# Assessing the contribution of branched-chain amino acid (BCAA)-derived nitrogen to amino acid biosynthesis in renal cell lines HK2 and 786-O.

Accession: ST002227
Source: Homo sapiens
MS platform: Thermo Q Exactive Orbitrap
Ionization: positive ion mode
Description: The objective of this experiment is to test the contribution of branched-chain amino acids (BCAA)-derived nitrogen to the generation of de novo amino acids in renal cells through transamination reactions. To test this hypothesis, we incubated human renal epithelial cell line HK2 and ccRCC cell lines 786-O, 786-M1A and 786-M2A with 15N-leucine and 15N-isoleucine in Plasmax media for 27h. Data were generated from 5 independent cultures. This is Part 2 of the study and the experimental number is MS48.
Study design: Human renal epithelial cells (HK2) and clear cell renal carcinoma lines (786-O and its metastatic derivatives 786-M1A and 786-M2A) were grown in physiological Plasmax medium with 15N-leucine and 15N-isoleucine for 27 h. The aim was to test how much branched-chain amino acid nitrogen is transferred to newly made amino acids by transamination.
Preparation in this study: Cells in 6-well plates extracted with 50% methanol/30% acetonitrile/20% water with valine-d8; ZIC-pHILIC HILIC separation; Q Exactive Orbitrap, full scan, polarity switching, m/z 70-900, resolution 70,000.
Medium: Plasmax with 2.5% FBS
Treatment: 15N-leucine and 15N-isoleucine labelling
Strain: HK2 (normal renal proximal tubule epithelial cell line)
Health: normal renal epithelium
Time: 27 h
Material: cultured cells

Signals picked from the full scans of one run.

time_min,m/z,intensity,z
1.66,371.226,4.2e5,-
1.66,161.096,3.7e5,-
1.66,534.310,3.5e5,-
1.66,173.164,3.5e5,-
1.66,192.085,3.4e5,-
1.66,223.117,3.3e5,-
1.66,151.111,2.8e5,-
1.68,247.110,1.2e6,-
1.68,239.175,7.6e5,-
1.68,136.112,7.5e5,-
1.68,117.070,6.0e5,-
1.68,167.106,5.8e5,-
1.68,117.091,4.6e5,-
1.68,196.154,3.9e5,-
1.68,155.106,3.9e5,-
1.68,411.221,3.7e5,-
1.68,230.247,3.1e5,-
1.68,230.174,2.6e5,-
1.68,167.154,2.3e5,-
1.70,446.258,1.1e6,-
1.70,327.200,1.0e6,-
1.70,416.211,8.9e5,-
1.70,365.276,7.2e5,-
1.70,490.284,6.9e5,-
1.70,486.253,6.7e5,-
1.70,398.340,6.2e5,1
1.70,367.195,5.7e5,-
1.70,210.169,5.4e5,-
1.70,183.101,5.1e5,-
1.70,460.237,5.0e5,-
1.70,578.336,4.1e5,-
1.70,592.316,3.7e5,-
1.70,240.231,3.6e5,-
1.70,313.175,3.4e5,-
1.70,182.138,3.4e5,-
1.70,180.101,2.9e5,-
1.70,488.269,2.8e5,-
1.70,622.362,2.8e5,-
1.70,418.264,2.3e5,-
1.70,256.165,2.1e5,-
1.70,165.091,2.0e5,-
1.73,372.185,1.3e6,-
1.73,165.112,1.1e6,-
1.73,159.047,1.1e6,-
1.73,323.169,9.9e5,-
1.73,235.117,8.4e5,-
1.73,442.227,8.2e5,-
1.73,284.133,8.0e5,-
1.73,297.153,7.9e5,-
1.73,398.201,5.7e5,-
1.73,170.117,5.0e5,-
1.73,330.211,4.6e5,-
1.73,504.263,4.1e5,-
1.73,133.086,3.9e5,-
1.73,146.117,3.7e5,-
1.73,548.289,3.6e5,-
1.73,254.123,3.5e5,-
1.73,126.091,3.1e5,-
1.73,142.122,3.0e5,-
1.73,177.112,2.8e5,-
1.73,444.243,2.7e5,-
1.73,319.135,2.5e5,-
1.73,246.133,2.2e5,-
1.73,91.054,1.8e5,-
1.73,164.073,1.8e5,-
1.75,261.120,1.3e6,-
1.75,192.068,1.2e6,-
1.75,328.159,1.1e6,-
1.75,354.144,9.0e5,-
1.75,279.143,8.1e5,-
1.75,144.065,7.9e5,-
1.75,203.048,6.7e5,-
1.75,116.053,6.0e5,-
1.75,229.154,5.4e5,-
1.75,296.170,5.2e5,-
1.75,275.109,5.0e5,-
1.75,231.083,4.3e5,-
1.75,212.149,3.7e5,-
1.75,261.130,3.6e5,-
1.75,269.159,3.4e5,-
1.75,247.166,3.4e5,-
1.75,236.139,3.2e5,-
1.75,174.112,3.1e5,-
1.75,228.122,3.1e5,-
1.75,173.080,2.5e5,-
1.75,257.099,2.3e5,-
1.75,216.122,2.1e5,-
1.75,217.154,2.0e5,-
1.75,87.044,2.0e5,-
1.77,109.058,8.6e5,-
1.77,226.128,7.6e5,-
1.77,167.086,6.6e5,-
1.77,260.185,5.0e5,-
1.77,229.060,4.9e5,-
1.77,267.144,4.7e5,-
1.77,172.096,4.2e5,-
1.77,198.112,2.8e5,-
1.77,122.090,2.7e5,-
1.77,188.127,2.3e5,-
1.77,186.112,2.0e5,-
1.77,128.107,1.7e5,-
1.77,269.052,1.6e5,-
1.79,172.116,1.2e6,-
1.79,139.017,1.2e6,-
1.79,176.037,3.6e5,-
1.79,158.081,3.5e5,-
1.79,225.133,3.0e5,-
1.79,210.079,2.6e5,-
1.79,116.070,2.4e5,-
1.79,160.096,2.3e5,-
1.79,89.059,2.2e5,-
1.79,142.086,1.9e5,-
1.79,154.086,1.6e5,-
1.81,246.169,1.3e6,1
1.81,146.027,1.0e6,-
1.81,271.074,1.0e6,-
1.81,97.991,5.4e5,-
1.81,367.335,3.1e5,-
1.81,244.117,2.0e5,-
1.81,212.127,1.9e5,-
1.81,127.086,1.8e5,-
1.81,331.168,1.8e5,-
1.81,261.159,1.6e5,-
1.81,381.145,1.5e5,-
1.83,202.107,1.0e6,-
1.83,86.060,8.3e5,-
1.83,355.062,4.3e5,-
1.83,184.096,4.2e5,-
1.83,324.090,3.7e5,-
1.83,125.071,3.3e5,-
1.83,168.123,3.2e5,-
1.83,164.066,2.6e5,-
1.83,371.357,2.3e5,-
1.83,332.199,2.0e5,-
1.83,232.040,1.8e5,-
1.83,226.107,1.7e5,-
1.83,215.125,1.6e5,-
1.83,225.109,1.0e5,-
1.85,139.017,1.3e6,-
1.85,305.123,6.2e5,-
1.85,139.050,3.8e5,-
1.85,453.186,3.4e5,-
1.85,258.073,3.2e5,-
1.85,213.094,2.4e5,-
1.85,125.107,2.4e5,-
1.85,429.238,2.1e5,-
1.85,221.115,1.9e5,-
1.85,115.123,1.9e5,-
1.85,386.377,1.9e5,-
1.85,325.121,1.7e5,-
1.85,106.086,1.7e5,-
1.85,124.075,1.4e5,-
1.85,112.120,1.3e5,-
1.85,317.180,1.2e5,-
1.85,261.109,1.1e5,-
1.85,259.168,1.1e5,-
1.85,103.086,1.1e5,-
1.87,250.050,1.2e6,-
1.87,245.094,6.2e5,-
1.87,196.063,4.8e5,-
1.87,193.094,4.3e5,-
1.87,198.087,3.3e5,-
1.87,315.157,2.4e5,-
1.87,274.164,2.3e5,-
1.87,128.070,2.2e5,-
1.87,121.039,2.0e5,-
1.87,267.076,1.8e5,-
1.87,202.180,1.7e5,-
1.87,182.102,1.7e5,-
1.87,145.097,1.5e5,-
1.87,144.080,1.5e5,-
1.87,127.111,1.1e5,-
1.90,157.169,8.0e5,-
1.90,435.213,6.3e5,1
1.90,180.044,3.6e5,-
1.90,129.138,2.8e5,-
1.90,146.081,2.7e5,-
1.90,99.055,2.7e5,-
1.90,123.040,2.6e5,-
1.90,88.112,2.5e5,-
1.90,187.057,2.3e5,-
1.90,165.075,2.0e5,-
1.90,367.166,1.8e5,-
1.90,156.080,1.7e5,-
1.90,108.080,1.5e5,-
1.90,236.148,1.1e5,-
1.90,182.023,1.0e5,-
1.92,191.048,2.9e5,-
1.92,212.084,2.8e5,-
1.92,101.107,1.8e5,-
1.92,353.150,1.4e5,-
1.92,276.180,1.3e5,-
1.92,395.241,1.0e5,-
1.94,346.030,3.0e5,-
1.94,214.098,2.9e5,-
1.94,202.921,2.3e5,-
1.94,445.163,2.0e5,-
1.94,309.203,1.7e5,-
1.94,203.222,1.6e5,-
1.94,268.892,1.5e5,-
1.94,173.080,1.3e5,-
1.94,272.257,1.3e5,-
1.94,122.081,1.2e5,-
1.96,275.103,2.7e5,-
1.96,173.164,1.0e5,-
1.96,308.142,9.6e4,-
1.96,748.525,9.5e4,-
1.98,344.033,2.5e5,-
1.98,275.136,1.7e5,-
1.98,158.096,1.7e5,-
1.98,107.085,1.2e5,-
1.98,178.107,1.1e5,-
1.98,185.117,1.1e5,-
1.98,255.158,1.0e5,-
1.98,116.107,1.0e5,-
1.98,277.127,9.8e4,-
2.00,190.032,1.7e5,-
2.00,584.354,1.3e5,-
2.00,173.080,1.0e5,-
2.00,322.271,1.0e5,-
2.02,300.289,1.3e6,1
2.02,273.090,7.1e5,1
2.02,282.278,3.2e5,-
2.02,298.273,3.2e5,-
2.02,164.073,1.0e5,-
2.02,197.153,1.0e5,-
2.02,207.058,1.0e5,-
2.05,135.101,9.9e5,1
2.05,185.128,8.0e5,1
2.05,110.060,4.0e5,-
2.05,219.112,3.7e5,-
2.05,148.112,1.1e5,-
2.07,253.154,7.8e5,-
2.07,152.107,2.1e5,-
2.07,208.133,1.9e5,-
2.07,280.263,9.7e4,-
2.07,562.341,9.6e4,-
2.09,151.096,8.4e5,-
2.09,269.052,1.6e5,-
2.09,323.169,1.1e5,-
2.09,232.111,1.1e5,-
2.09,608.383,9.5e4,-
2.11,240.151,9.9e4,-
2.17,298.096,7.6e5,1
2.17,299.092,1.8e5,-
2.17,181.107,1.2e5,-
2.17,231.072,1.1e5,-
2.17,306.253,9.9e4,-
2.19,167.092,2.3e5,-
2.19,134.027,1.1e5,-
2.21,332.330,1.4e5,-
2.23,250.987,1.1e5,-
2.25,121.039,1.7e5,-
2.28,98.984,5.5e5,-
2.32,219.141,2.3e5,-
2.32,144.927,1.2e5,-
2.34,274.909,2.3e5,-
2.34,340.881,1.1e5,-
2.36,234.917,3.8e5,-
2.38,98.984,5.4e5,-
2.38,168.945,2.2e5,-
2.38,277.198,1.1e5,-
2.42,264.158,1.4e5,-
2.42,383.216,1.1e5,-
2.46,614.481,1.1e5,-
2.55,98.984,5.5e5,-
2.55,232.190,2.9e5,-
2.55,178.069,2.7e5,-
2.55,198.185,2.4e5,-
2.55,159.047,1.6e5,-
2.55,237.195,9.8e4,-
2.57,313.175,3.4e5,-
2.57,151.032,2.9e5,-
2.57,335.156,2.5e5,-
2.57,405.198,2.4e5,-
2.57,242.283,2.0e5,-
2.57,244.190,1.6e5,-
2.57,260.221,1.5e5,-
2.59,302.304,4.4e5,-
2.59,262.143,3.3e5,-
2.59,354.284,3.0e5,-
2.59,452.393,1.9e5,-
2.59,227.175,1.8e5,-
2.59,371.325,1.7e5,-
2.59,502.291,1.6e5,-
2.59,155.117,1.5e5,-
2.59,251.175,1.2e5,-
2.59,270.180,1.2e5,-
2.59,215.125,1.2e5,-
2.59,466.328,1.1e5,-
2.59,117.102,9.5e4,-
2.61,343.294,1.1e6,1
2.61,496.338,7.1e5,-
2.61,225.133,5.9e5,-
2.61,267.144,5.4e5,-
2.61,316.283,4.8e5,-
2.61,402.232,4.8e5,-
2.61,134.081,4.7e5,-
2.61,214.252,4.6e5,-
2.61,282.278,4.5e5,-
2.61,522.354,4.5e5,1
2.61,256.165,3.8e5,-
2.61,190.089,3.7e5,-
2.61,166.097,3.3e5,-
2.61,480.307,3.2e5,-
2.61,260.127,3.2e5,-
2.61,240.170,2.7e5,-
2.61,193.133,2.7e5,-
2.61,226.179,2.6e5,-
2.61,399.211,2.2e5,-
2.61,252.158,2.2e5,-
2.61,291.100,2.2e5,-
2.61,183.101,2.1e5,-
2.61,152.106,1.9e5,-
2.61,180.101,1.9e5,-
2.61,187.144,1.8e5,-
2.61,235.117,1.6e5,-
2.61,200.127,1.6e5,-
2.61,416.212,1.6e5,-
2.61,438.296,1.5e5,-
2.61,453.342,1.5e5,-
2.61,212.164,1.5e5,-
2.61,283.164,1.4e5,-
2.61,372.310,1.3e5,-
2.61,439.381,1.2e5,-
2.61,140.107,1.2e5,-
2.61,231.123,1.2e5,-
2.61,230.174,1.2e5,-
2.61,94.065,1.1e5,-
2.61,168.101,1.0e5,-
2.61,98.096,9.8e4,-
2.63,84.044,1.3e6,-
2.63,354.144,1.2e6,1
2.63,358.206,1.2e6,-
2.63,204.122,1.1e6,-
2.63,192.068,1.1e6,-
2.63,260.185,1.1e6,-
2.63,176.037,1.1e6,-
2.63,299.092,1.0e6,-
2.63,203.048,1.0e6,-
2.63,122.096,9.0e5,-
2.63,306.180,8.5e5,-
2.63,244.263,8.3e5,-
2.63,302.147,7.6e5,-
2.63,215.138,7.4e5,-
2.63,275.109,7.4e5,-
2.63,435.131,7.4e5,-
2.63,144.065,7.2e5,-
2.63,242.117,6.7e5,-
2.63,247.166,6.4e5,-
2.63,170.117,6.3e5,-
2.63,116.052,6.2e5,-
2.63,280.164,6.0e5,-
2.63,217.154,5.8e5,-
2.63,202.180,5.6e5,-
2.63,284.133,5.6e5,-
2.63,228.122,5.6e5,-
2.63,210.079,5.0e5,-
2.63,318.299,4.9e5,-
2.63,96.044,4.2e5,-
2.63,189.123,4.0e5,-
2.63,297.080,3.9e5,-
2.63,131.016,3.9e5,-
2.63,328.159,3.9e5,-
2.63,231.169,3.8e5,-
2.63,334.294,3.6e5,-
2.63,340.356,3.1e5,-
2.63,127.086,3.1e5,-
2.63,150.058,3.1e5,-
2.63,188.092,3.1e5,-
2.63,277.094,3.0e5,-
2.63,226.123,2.7e5,-
2.63,372.185,2.5e5,-
2.63,270.086,2.4e5,-
2.63,365.276,2.3e5,-
2.63,342.201,2.2e5,-
2.63,237.123,2.2e5,-
2.63,186.221,2.1e5,-
2.63,400.243,2.1e5,-
2.63,188.127,2.1e5,-
2.63,170.092,2.1e5,-
2.63,364.341,1.9e5,-
2.63,156.101,1.7e5,-
2.63,198.148,1.7e5,-
2.63,186.112,1.7e5,-
2.63,100.080,1.6e5,-
2.63,157.097,1.5e5,-
2.63,153.091,1.5e5,-
2.63,257.099,1.4e5,-
2.63,252.143,1.1e5,-
2.63,102.055,9.7e4,-
2.65,167.086,1.3e6,-
2.65,213.073,1.0e6,-
2.65,231.083,6.3e5,-
2.65,218.045,5.6e5,-
2.65,125.071,5.1e5,-
2.65,122.090,4.7e5,-
2.65,226.128,4.7e5,-
2.65,130.086,4.6e5,-
2.65,86.060,4.5e5,-
